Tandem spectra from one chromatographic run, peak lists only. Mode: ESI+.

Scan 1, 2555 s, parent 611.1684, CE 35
MAJOR (>20%) at m/z 397.267; 398.246; 448.224; 449.230; 578.296.
MINOR (<20%) at m/z 195.083; 366.201; 399.206; 437.291; 450.277.

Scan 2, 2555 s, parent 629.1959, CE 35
MAJOR (>20%) at m/z 223.079; 355.122; 356.071; 370.911; 372.025; 444.808; 445.913; 593.088; 610.281; 611.295.

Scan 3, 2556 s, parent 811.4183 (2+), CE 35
MAJOR (>20%) at m/z 666.097; 680.065; 736.306; 737.032; 788.075; 1164.514.
MINOR (<20%) at m/z 681.030; 722.592; 1165.547; 1221.566.

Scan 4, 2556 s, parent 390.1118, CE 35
MAJOR (>20%) at m/z 137.125; 308.080; 343.986; 347.036; 371.175; 372.280.
MINOR (<20%) at m/z 165.153; 329.366; 333.305; 374.898.

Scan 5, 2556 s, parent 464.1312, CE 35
MAJOR (>20%) at m/z 194.216; 195.155; 208.126; 209.052; 211.018; 445.538; 446.432.
MINOR (<20%) at m/z 193.246; 196.102; 210.062.

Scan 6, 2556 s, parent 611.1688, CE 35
MAJOR (>20%) at m/z 397.261; 398.274; 448.147; 449.216; 578.260.
MINOR (<20%) at m/z 195.075; 366.243; 399.283; 437.159; 450.210.

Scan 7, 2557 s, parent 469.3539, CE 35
MAJOR (>20%) at m/z 427.909; 451.285; 452.836; 453.957.
MINOR (<20%) at m/z 368.442; 369.251; 377.311; 425.149; 437.035; 460.010.

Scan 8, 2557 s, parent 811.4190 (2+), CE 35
MAJOR (>20%) at m/z 679.894; 680.552; 736.591.
MINOR (<20%) at m/z 666.085; 722.600; 737.409; 788.117; 793.105; 1164.546; 1165.544.

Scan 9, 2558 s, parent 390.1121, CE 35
MAJOR (>20%) at m/z 165.202; 260.260; 279.191; 308.099; 331.979; 347.331; 361.305; 372.260; 374.309; 375.016.

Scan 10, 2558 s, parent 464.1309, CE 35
MAJOR (>20%) at m/z 193.062; 194.061; 195.042; 208.061; 209.047; 445.461; 446.378.
MINOR (<20%) at m/z 192.016; 195.957; 210.958.

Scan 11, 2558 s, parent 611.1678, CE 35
MAJOR (>20%) at m/z 397.256; 398.246; 448.256; 449.210; 578.251.
MINOR (<20%) at m/z 195.163; 366.244; 399.286; 437.238; 450.245.

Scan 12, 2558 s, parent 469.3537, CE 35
MAJOR (>20%) at m/z 451.340; 453.016; 454.013.
MINOR (<20%) at m/z 355.072; 368.405; 423.950; 428.172; 452.296; 455.102; 460.228.

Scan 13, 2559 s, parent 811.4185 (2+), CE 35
MAJOR (>20%) at m/z 679.805; 680.514; 736.315; 737.015; 1164.467.
MINOR (<20%) at m/z 666.092; 722.649; 787.915; 788.580; 1165.553.

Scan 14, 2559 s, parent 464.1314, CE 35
MAJOR (>20%) at m/z 193.174; 195.068; 208.075; 209.114; 445.337; 446.346.
MINOR (<20%) at m/z 207.092; 210.191; 211.122; 427.990.

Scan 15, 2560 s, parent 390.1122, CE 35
MAJOR (>20%) at m/z 164.109; 281.802; 297.910; 307.979; 321.853; 347.114; 354.041; 362.212; 371.238; 372.317.

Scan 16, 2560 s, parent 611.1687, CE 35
MAJOR (>20%) at m/z 397.260; 398.238; 448.212; 449.225; 578.270.
MINOR (<20%) at m/z 195.056; 366.249; 399.269; 437.222; 450.299.

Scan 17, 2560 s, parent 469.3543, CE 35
MAJOR (>20%) at m/z 427.972; 451.459; 452.852; 454.067.
MINOR (<20%) at m/z 355.117; 368.336; 369.452; 425.977; 436.981; 437.980.

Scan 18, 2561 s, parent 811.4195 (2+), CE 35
MAJOR (>20%) at m/z 679.844; 680.528; 736.583; 737.517.
MINOR (<20%) at m/z 666.047; 722.648; 787.869; 788.588; 1164.578; 1165.552.

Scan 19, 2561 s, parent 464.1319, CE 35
MAJOR (>20%) at m/z 193.022; 194.064; 195.084; 208.238; 209.185.
MINOR (<20%) at m/z 210.174; 211.113; 428.104; 445.376; 446.281.

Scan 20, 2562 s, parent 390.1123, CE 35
MAJOR (>20%) at m/z 307.013; 308.042; 318.770; 321.932; 344.259; 348.783; 354.290; 358.228; 371.327; 372.313.

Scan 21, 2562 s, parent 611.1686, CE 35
MAJOR (>20%) at m/z 397.253; 398.286; 448.215; 449.233; 578.210.
MINOR (<20%) at m/z 195.058; 366.258; 399.316; 437.191; 450.293.

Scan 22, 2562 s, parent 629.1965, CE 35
MAJOR (>20%) at m/z 207.068; 223.163; 355.021; 356.010; 370.943; 372.033; 446.028; 593.634; 610.490; 611.369.

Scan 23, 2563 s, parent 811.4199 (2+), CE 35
MAJOR (>20%) at m/z 680.128; 736.571.
MINOR (<20%) at m/z 666.552; 681.056; 722.682; 737.459; 788.098; 793.297; 1164.551; 1165.547.

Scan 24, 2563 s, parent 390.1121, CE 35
MAJOR (>20%) at m/z 308.146; 321.998; 372.275; 380.743.
MINOR (<20%) at m/z 137.160; 165.165; 361.972; 371.212; 374.146; 376.048.

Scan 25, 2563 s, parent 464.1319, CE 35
MAJOR (>20%) at m/z 193.072; 194.049; 195.145; 208.141; 209.034; 445.491.
MINOR (<20%) at m/z 196.125; 209.952; 446.249; 448.812.

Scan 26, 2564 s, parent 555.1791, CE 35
MAJOR (>20%) at m/z 426.814; 482.387; 492.055; 505.115; 534.391; 536.325; 537.469; 538.280; 543.140; 548.523.

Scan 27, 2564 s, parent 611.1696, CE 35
MAJOR (>20%) at m/z 397.232; 398.244; 448.222; 449.247; 578.263.
MINOR (<20%) at m/z 195.230; 366.118; 369.174; 437.202; 450.208.

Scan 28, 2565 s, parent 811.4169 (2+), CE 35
MAJOR (>20%) at m/z 680.111; 736.572.
MINOR (<20%) at m/z 681.193; 722.581; 737.518; 788.131; 1065.492; 1164.555; 1165.515; 1221.497.

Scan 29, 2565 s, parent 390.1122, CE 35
MAJOR (>20%) at m/z 136.999; 307.950; 344.333; 349.201; 362.215; 371.372; 372.338; 375.101; 375.964; 380.746.

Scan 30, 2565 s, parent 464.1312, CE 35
MAJOR (>20%) at m/z 193.087; 194.029; 195.094; 208.179; 209.127.
MINOR (<20%) at m/z 196.088; 207.156; 210.171; 211.139; 226.932.

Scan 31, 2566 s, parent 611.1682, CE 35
MAJOR (>20%) at m/z 397.223; 398.245; 448.244; 449.224; 578.280.
MINOR (<20%) at m/z 195.105; 366.262; 399.221; 437.209; 450.214.

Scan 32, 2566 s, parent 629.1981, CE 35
MAJOR (>20%) at m/z 222.960; 355.046; 356.050; 371.185; 371.979; 446.038; 593.731; 610.440; 611.359.
MINOR (<20%) at m/z 224.098.

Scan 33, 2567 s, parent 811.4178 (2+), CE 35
MAJOR (>20%) at m/z 680.050; 736.560.
MINOR (<20%) at m/z 665.827; 722.608; 737.565; 787.837; 788.551; 1065.504; 1164.550; 1165.568.

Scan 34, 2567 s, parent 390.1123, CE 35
MAJOR (>20%) at m/z 137.094; 164.128; 307.324; 308.091; 346.365; 349.043; 371.391; 372.284; 375.896; 382.056.

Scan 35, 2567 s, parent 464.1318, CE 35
MAJOR (>20%) at m/z 193.082; 194.043; 195.151; 209.084; 445.246.
MINOR (<20%) at m/z 196.177; 207.137; 210.054; 210.994; 446.232.

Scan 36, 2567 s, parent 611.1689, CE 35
MAJOR (>20%) at m/z 397.222; 398.229; 448.212; 449.190; 578.273.
MINOR (<20%) at m/z 195.057; 366.258; 399.211; 437.184; 450.291.

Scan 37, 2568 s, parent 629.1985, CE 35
MAJOR (>20%) at m/z 223.150; 354.993; 356.141; 370.956; 371.981; 446.002; 593.690; 610.528; 611.386.
MINOR (<20%) at m/z 416.311.

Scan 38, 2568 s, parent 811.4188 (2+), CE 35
MAJOR (>20%) at m/z 680.065; 736.381; 737.015; 788.106; 1164.589.
MINOR (<20%) at m/z 666.529; 680.988; 723.206; 793.255; 1165.569.

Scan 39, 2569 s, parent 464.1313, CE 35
MAJOR (>20%) at m/z 193.073; 193.956; 195.088; 208.083; 209.119; 211.164; 446.326.
MINOR (<20%) at m/z 196.088; 210.066; 445.194.

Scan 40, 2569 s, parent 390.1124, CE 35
MAJOR (>20%) at m/z 137.084; 165.109; 251.162; 308.065; 343.367; 372.333; 374.972; 376.102.
MINOR (<20%) at m/z 338.212; 349.261.

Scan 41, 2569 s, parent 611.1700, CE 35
MAJOR (>20%) at m/z 397.223; 398.286; 448.193; 449.213; 578.289.
MINOR (<20%) at m/z 195.143; 366.223; 399.380; 437.192; 450.279.

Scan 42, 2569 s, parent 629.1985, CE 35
MAJOR (>20%) at m/z 223.127; 355.085; 356.096; 370.872; 371.968; 444.955; 445.884; 593.650; 610.288; 611.262.

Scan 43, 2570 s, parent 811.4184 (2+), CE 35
MAJOR (>20%) at m/z 680.094; 736.591; 737.590.
MINOR (<20%) at m/z 681.064; 722.665; 788.081; 1065.459; 1164.565; 1165.558; 1221.539.

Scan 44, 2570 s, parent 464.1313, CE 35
MAJOR (>20%) at m/z 193.003; 194.141; 195.064; 208.113; 209.042; 445.420; 446.251.
MINOR (<20%) at m/z 196.139; 207.072; 210.191.

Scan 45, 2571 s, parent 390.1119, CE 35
MAJOR (>20%) at m/z 137.012; 207.209; 248.154; 289.154; 307.995; 372.188; 380.393; 382.170.
MINOR (<20%) at m/z 165.042; 344.039.

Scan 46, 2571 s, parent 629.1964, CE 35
MAJOR (>20%) at m/z 223.083; 355.080; 356.064; 370.972; 371.915; 445.028; 446.022; 593.491; 610.296; 611.290.

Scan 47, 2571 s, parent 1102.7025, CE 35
MAJOR (>20%) at m/z 486.301; 648.377; 665.252; 666.272; 1044.420; 1084.621.
MINOR (<20%) at m/z 485.350; 608.236; 647.269; 971.297.

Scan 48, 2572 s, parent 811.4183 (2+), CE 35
MAJOR (>20%) at m/z 679.866; 680.623; 736.593; 737.491.
MINOR (<20%) at m/z 666.105; 722.631; 788.085; 801.828; 1164.578; 1165.543.

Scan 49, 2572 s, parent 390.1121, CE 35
MAJOR (>20%) at m/z 137.086; 308.082; 371.261; 372.230; 373.452.
MINOR (<20%) at m/z 207.010; 322.196; 343.389; 344.410; 380.417.

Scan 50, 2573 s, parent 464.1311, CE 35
MAJOR (>20%) at m/z 193.003; 193.984; 195.033; 208.129; 209.036; 446.189.
MINOR (<20%) at m/z 196.118; 207.118; 210.928; 445.355.

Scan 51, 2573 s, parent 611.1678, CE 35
MAJOR (>20%) at m/z 397.245; 398.264; 448.152; 449.200; 578.197.
MINOR (<20%) at m/z 195.144; 366.220; 399.282; 437.172; 450.309.

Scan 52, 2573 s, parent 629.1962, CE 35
MAJOR (>20%) at m/z 223.077; 355.038; 355.980; 370.944; 371.940; 444.749; 445.941; 593.607; 610.300; 611.323.

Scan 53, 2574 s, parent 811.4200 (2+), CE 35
MAJOR (>20%) at m/z 666.166; 679.925; 680.609; 736.348; 737.019; 788.142; 1164.521.
MINOR (<20%) at m/z 722.647; 1165.470; 1221.566.

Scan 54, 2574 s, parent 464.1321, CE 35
MAJOR (>20%) at m/z 193.103; 194.065; 195.051; 208.157; 209.107; 445.388.
MINOR (<20%) at m/z 207.078; 211.148; 226.963; 446.483.

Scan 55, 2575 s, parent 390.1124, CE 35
MAJOR (>20%) at m/z 137.145; 308.096; 371.366; 372.299; 374.893.
MINOR (<20%) at m/z 165.115; 251.240; 345.107; 362.377; 382.111.

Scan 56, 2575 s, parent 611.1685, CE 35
MAJOR (>20%) at m/z 397.227; 398.287; 448.297; 449.228; 578.234.
MINOR (<20%) at m/z 195.117; 369.358; 399.367; 437.182; 450.334.

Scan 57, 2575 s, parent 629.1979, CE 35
MAJOR (>20%) at m/z 223.093; 355.035; 356.089; 371.052; 371.929; 445.017; 446.014; 593.734; 610.382; 611.308.

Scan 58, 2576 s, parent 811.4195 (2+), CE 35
MAJOR (>20%) at m/z 679.815; 680.663; 736.305; 737.019; 788.103; 1164.486.
MINOR (<20%) at m/z 666.120; 722.605; 1065.482; 1165.544.

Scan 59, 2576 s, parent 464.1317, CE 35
MAJOR (>20%) at m/z 192.976; 194.074; 195.006; 209.088; 211.090.
MINOR (<20%) at m/z 195.917; 208.081; 210.148; 445.483; 446.398.

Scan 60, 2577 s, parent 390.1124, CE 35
MAJOR (>20%) at m/z 163.985; 308.021; 321.698; 344.084; 347.360; 371.018; 372.294; 374.840; 375.904.
MINOR (<20%) at m/z 288.817.

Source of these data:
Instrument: LTQ-FT (Thermo Fisher Scientific)
Run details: a blank or control run
Dataset: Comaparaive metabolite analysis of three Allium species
